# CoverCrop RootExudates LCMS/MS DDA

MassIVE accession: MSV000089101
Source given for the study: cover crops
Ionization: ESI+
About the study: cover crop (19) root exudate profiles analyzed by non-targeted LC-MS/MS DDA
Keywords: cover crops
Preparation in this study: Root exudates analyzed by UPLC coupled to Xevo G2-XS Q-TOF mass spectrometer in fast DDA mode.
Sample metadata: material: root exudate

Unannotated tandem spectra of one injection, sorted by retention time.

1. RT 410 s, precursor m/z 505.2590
<masses>149.023 207.066 228.167 265.109 265.131 505.257</masses>
<heights>58 95 4 100 4 20</heights>

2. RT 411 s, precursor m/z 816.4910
<masses>89.057 119.045 121.069 131.072 133.075 133.088 165.088 175.094 175.112 177.112 177.125 179.135 209.115 209.132 221.137 221.146 253.151 265.159 309.187 309.198 386.071 397.246 441.272 455.306 487.182 561.341 618.386 667.413 694.411 695.814 776.350 791.509 799.452 799.484 800.473 816.497</masses>
<heights>4 2 8 7 4 22 11 6 3 11 2 2 7 2 3 5 2 2 3 3 2 3 2 3 3 2 2 2 3 2 8 3 8 18 9 100</heights>

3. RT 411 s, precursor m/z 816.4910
<masses>89.060 121.068 131.070 133.087 147.084 165.091 172.088 177.112 191.109 207.102 209.117 209.125 221.154 222.144 253.137 255.160 265.172 353.219 385.223 579.335 605.325 623.373 623.398 684.342 775.328 775.362 776.340 790.574 799.458 799.480 799.510 800.462 800.491 801.477 811.519</masses>
<heights>14 13 18 100 10 59 13 77 13 13 38 18 16 17 13 14 42 15 33 13 13 10 15 12 20 15 13 24 43 61 20 11 13 15 10</heights>

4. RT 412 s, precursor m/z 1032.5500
<masses>147.063 205.198 309.116 324.106 405.344 406.361 423.365 424.368 425.369 426.372 443.379 528.374 529.383 530.391 581.379 582.391 583.383 583.407 584.385 584.410 600.398 601.397 602.404 602.426 693.458 706.410 723.422 870.488 884.477 885.470 886.469 886.491 1032.545</masses>
<heights>4 4 4 4 4 9 39 100 52 29 5 5 11 4 5 13 11 4 6 10 8 8 6 5 4 6 4 6 4 5 4 6 11</heights>

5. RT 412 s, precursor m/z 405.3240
<masses>95.083 95.089 105.071 107.085 109.103 109.110 121.104 123.121 133.102 137.135 145.101 149.135 151.078 157.103 159.118 161.134 161.142 163.152 173.134 173.149 187.146 187.158 189.168 201.166 203.178 215.181 243.211 253.203 255.208 267.213 269.221 269.235 281.224 295.252 335.271 349.306</masses>
<heights>28 27 66 69 78 34 47 49 62 30 37 37 33 51 33 33 35 36 59 41 90 37 72 43 100 65 44 66 40 42 28 31 39 53 32 32</heights>

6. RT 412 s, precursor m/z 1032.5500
<masses>85.030 129.057 189.166 305.086 306.094 309.113 405.353 406.353 406.376 408.360 423.362 423.385 424.367 425.367 425.384 426.373 511.370 527.372 528.378 529.380 581.389 582.393 582.412 583.394 584.396 600.394 601.404 602.409 687.414 692.455 814.557 885.479 886.487 980.599 1023.958 1032.565</masses>
<heights>6 9 6 7 5 5 6 13 5 9 54 11 100 45 25 12 6 15 20 13 7 41 8 30 17 9 22 5 8 5 5 12 6 6 5 12</heights>

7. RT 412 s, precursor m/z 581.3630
<masses>109.101 119.089 121.096 121.103 123.083 123.116 135.118 147.117 149.032 157.107 159.118 163.150 173.135 177.154 201.164 203.172 215.180 217.190 227.177 228.199 229.157 229.200 255.219 257.225 266.211 269.238 270.228 271.244 281.226 281.779 295.244 405.233 405.336 405.359 405.373 461.363</masses>
<heights>56 73 34 52 67 67 71 53 48 72 36 67 48 35 84 40 55 68 52 44 49 63 72 49 35 51 35 59 35 39 46 73 100 36 38 61</heights>

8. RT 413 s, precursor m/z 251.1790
<masses>77.039 79.055 83.083 100.112 104.112 107.081 107.088 124.112 125.117 152.109</masses>
<heights>5 20 5 6 5 5 14 100 10 34</heights>

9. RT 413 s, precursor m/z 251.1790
<masses>77.038 79.053 79.059 82.065 100.120 105.073 107.086 107.094 124.113 152.107 153.111</masses>
<heights>6 7 7 15 5 10 16 5 100 32 5</heights>

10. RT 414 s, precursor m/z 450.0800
<masses>121.029 121.034 135.078 142.165 148.130 149.025 149.035 150.024 151.033 189.055 189.067 204.981 207.067 208.077 209.066 245.014 251.182 264.145 265.109 267.191 282.174 297.040 298.050 324.989 326.206 326.259 327.003 352.970 353.000 355.084 357.086 395.166 411.042 412.042 433.254 433.272</masses>
<heights>19 11 10 11 8 97 16 10 9 11 8 14 83 26 8 9 9 11 18 9 8 10 16 9 10 8 8 8 100 15 13 9 26 8 8 10</heights>

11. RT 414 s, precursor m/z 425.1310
<masses>99.043 100.115 128.116 135.122 136.083 137.131 165.141 195.176 196.026 201.160 203.152 211.163 231.219 244.100 247.061 248.066 251.077 254.128 269.134 279.227 291.192 297.040 309.074 309.174 338.020 339.035 352.216 367.119 368.135 380.777 384.162 385.195 391.964 398.250 407.269 409.965</masses>
<heights>75 34 23 22 22 25 22 48 29 21 29 73 22 29 100 33 20 28 22 20 31 27 20 22 37 54 23 70 22 38 21 28 20 38 20 27</heights>

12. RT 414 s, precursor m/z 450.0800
<masses>103.060 143.084 149.022 149.031 150.025 150.881 189.048 189.063 197.061 204.980 207.069 208.070 209.072 219.096 265.102 265.111 266.115 278.115 294.125 297.046 297.210 298.058 299.054 324.985 337.172 344.173 352.992 353.008 353.997 355.077 368.964 369.231 381.762 411.035 412.046 433.327</masses>
<heights>12 10 84 49 20 12 11 12 15 43 100 41 12 13 13 17 15 11 11 25 9 11 15 15 25 10 44 79 27 11 12 15 10 52 22 14</heights>

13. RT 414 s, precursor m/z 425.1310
<masses>90.072 99.045 99.079 101.056 114.095 117.055 149.020 151.044 158.084 163.150 171.011 171.095 173.133 180.052 194.132 201.101 209.170 219.093 221.082 232.207 237.168 244.181 247.059 247.071 248.062 254.059 265.100 270.088 272.206 279.048 297.258 312.095 367.124 389.247 391.952 395.334</masses>
<heights>22 24 15 16 29 15 52 15 22 15 16 16 23 18 17 18 18 37 38 22 17 16 100 22 44 21 15 17 17 15 15 16 55 17 22 17</heights>

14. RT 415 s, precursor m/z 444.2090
<masses>99.046 99.052 114.075 114.090 133.096 171.063 171.084 185.088 199.105 201.968 223.158 245.111 258.016 258.030 261.125 266.207 278.114 284.155 291.024 302.023 305.162 309.250 356.152 358.038 363.047 378.190 409.146 409.307 413.221 419.198 427.209</masses>
<heights>31 31 27 36 38 28 33 32 36 55 45 51 100 34 36 31 26 52 50 32 41 27 33 32 34 36 34 39 26 27 27</heights>

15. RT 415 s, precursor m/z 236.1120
<masses>154.057 195.105 208.114 220.111 220.122 221.121 222.118 222.131</masses>
<heights>5 4 5 11 4 100 5 7</heights>

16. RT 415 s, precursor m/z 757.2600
<masses>327.142 328.138 328.154 453.116 454.118 757.259</masses>
<heights>92 6 4 100 15 6</heights>

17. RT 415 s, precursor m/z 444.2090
<masses>99.047 114.099 138.133 155.125 161.138 201.952 202.958 211.072 215.059 227.936 237.997 240.037 255.066 258.025 265.210 272.172 283.259 283.994 287.016 287.103 316.196 321.128 344.240 357.983 363.054 363.279 375.193 391.273 422.210 425.214 437.387</masses>
<heights>33 20 14 12 11 15 16 15 15 26 29 11 14 100 15 11 17 22 11 15 17 17 24 16 20 17 17 19 19 13 15</heights>

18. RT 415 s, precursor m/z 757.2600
<masses>327.142 328.145 453.115 454.120</masses>
<heights>77 7 100 17</heights>

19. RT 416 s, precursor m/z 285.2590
<masses>183.179 240.232 241.232</masses>
<heights>7 100 7</heights>

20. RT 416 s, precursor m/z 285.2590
<masses>134.103 240.235 241.233 241.244</masses>
<heights>4 100 8 10</heights>

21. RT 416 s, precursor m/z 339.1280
<masses>89.067 93.071 107.086 109.104 110.991 123.086 133.106 135.126 137.139 139.088 143.096 148.070 149.021 155.090 159.089 175.074 176.075 179.069 193.937 199.151 201.072 203.161 221.755 222.149 225.083 230.099 251.143 253.106 257.057 258.125 281.171 293.141 304.224 311.971 321.170 321.247</masses>
<heights>55 58 32 63 28 51 52 41 63 59 31 30 86 46 37 38 34 35 37 34 100 30 42 44 76 35 52 34 68 30 41 41 31 39 39 54</heights>

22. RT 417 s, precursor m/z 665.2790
<masses>86.099 146.057 207.069 211.122 300.092 330.188 347.887 349.133 361.144 365.143 431.230 449.210 453.866 460.186 461.295 472.189 477.214 478.211 479.225 491.089 505.211 505.252 533.259 535.229 548.261 549.233 549.256 550.238 558.236 576.244 576.267 628.347 636.327 637.295 637.320 648.457</masses>
<heights>19 33 14 18 14 26 12 24 15 23 15 19 26 28 14 12 100 42 12 27 17 16 18 17 61 15 14 24 15 61 38 14 19 14 12 12</heights>

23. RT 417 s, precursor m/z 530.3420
<masses>69.072 90.068 117.089 117.097 123.089 175.138 179.107 189.160 209.124 223.156 233.183 259.045 264.989 309.239 347.163 357.161 365.204 368.663 369.118 401.197 410.116 418.260 433.135 444.102 446.201 481.289 490.228 491.243 496.263 500.817 501.275 501.738 504.298 517.788 521.797</masses>
<heights>22 22 24 100 19 18 32 28 29 20 19 19 25 39 21 24 20 22 18 18 19 17 19 17 18 37 30 22 48 18 46 17 21 35 22</heights>

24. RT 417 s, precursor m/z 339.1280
<masses>92.059 97.079 104.036 110.103 127.132 133.104 148.121 155.113 159.018 159.087 165.047 178.125 179.100 179.109 183.155 187.064 193.054 198.133 210.105 211.066 219.181 221.030 222.123 234.127 235.097 236.083 243.102 250.118 256.996 258.190 280.124 281.180 294.234 321.237 322.104 322.187</masses>
<heights>26 18 15 17 17 15 41 17 23 25 15 19 17 19 25 22 17 28 30 16 38 45 48 32 30 20 17 17 28 16 17 100 24 15 20 17</heights>

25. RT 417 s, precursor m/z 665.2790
<masses>128.081 146.063 190.921 351.935 352.789 357.330 364.136 393.222 420.145 433.366 435.170 444.230 450.219 473.274 475.240 477.205 488.179 503.230 505.218 508.884 520.265 529.225 544.180 548.227 556.757 559.231 560.896 567.116 567.251 576.477 595.050 621.168 630.754 632.708 648.336 665.279</masses>
<heights>82 64 34 32 57 27 64 69 27 40 29 57 27 26 31 100 44 27 62 56 29 46 32 43 32 60 36 29 33 32 32 31 33 59 30 29</heights>

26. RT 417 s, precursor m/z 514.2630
<masses>81.068 107.077 121.102 125.062 135.121 149.024 152.104 166.083 177.111 193.981 207.129 209.178 210.108 226.147 266.110 276.206 276.920 283.185 295.980 317.148 321.206 345.127 349.183 358.298 368.320 380.189 395.208 420.947 433.171 439.269 464.261 475.106 477.949 497.220 497.318 497.342</masses>
<heights>48 70 79 59 45 48 50 64 73 52 73 59 50 43 48 46 61 52 45 45 61 48 77 70 50 68 48 66 45 100 95 86 45 73 68 99</heights>

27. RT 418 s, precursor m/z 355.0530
<masses>81.074 103.017 107.085 121.030 131.056 134.031 149.022 149.032 152.109 156.059 163.164 167.105 181.073 189.091 196.173 202.105 204.999 205.988 208.103 211.150 213.198 224.209 228.176 229.204 239.065 243.172 262.091 264.200 265.197 267.184 269.996 282.254 296.206 297.040 298.039 309.181</masses>
<heights>12 18 16 6 4 6 39 10 8 8 11 4 16 4 5 4 6 7 7 4 5 7 5 7 6 5 5 5 8 4 5 5 4 100 24 8</heights>

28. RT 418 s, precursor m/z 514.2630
<masses>125.060 131.087 178.116 184.079 188.128 189.166 196.123 197.051 224.904 225.208 236.153 257.160 262.087 265.196 266.220 277.107 279.140 321.150 353.004 369.930 384.213 398.079 414.842 423.146 432.791 434.756 452.366 454.324 468.120 469.307 470.247 497.267 498.200</masses>
<heights>33 33 32 42 29 30 33 33 29 30 35 33 45 43 37 29 36 100 29 44 29 44 32 29 67 33 31 52 55 32 38 36 43</heights>

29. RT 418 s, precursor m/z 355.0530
<masses>89.967 107.084 111.083 114.092 136.117 148.116 149.024 149.133 152.069 155.041 155.143 156.149 171.059 173.000 174.094 182.160 189.057 191.170 195.038 203.080 241.079 243.211 251.162 254.156 255.864 256.104 256.148 256.170 281.053 291.102 297.037 297.053 312.201 317.089 337.237 338.162</masses>
<heights>8 7 7 14 7 9 42 9 10 8 8 9 8 12 11 8 18 12 7 9 8 12 8 10 8 13 17 7 15 7 100 22 7 8 25 8</heights>

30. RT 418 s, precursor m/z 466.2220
<masses>89.058 99.039 99.046 99.053 133.096 218.119 339.022 419.215</masses>
<heights>42 33 60 28 28 33 100 39</heights>
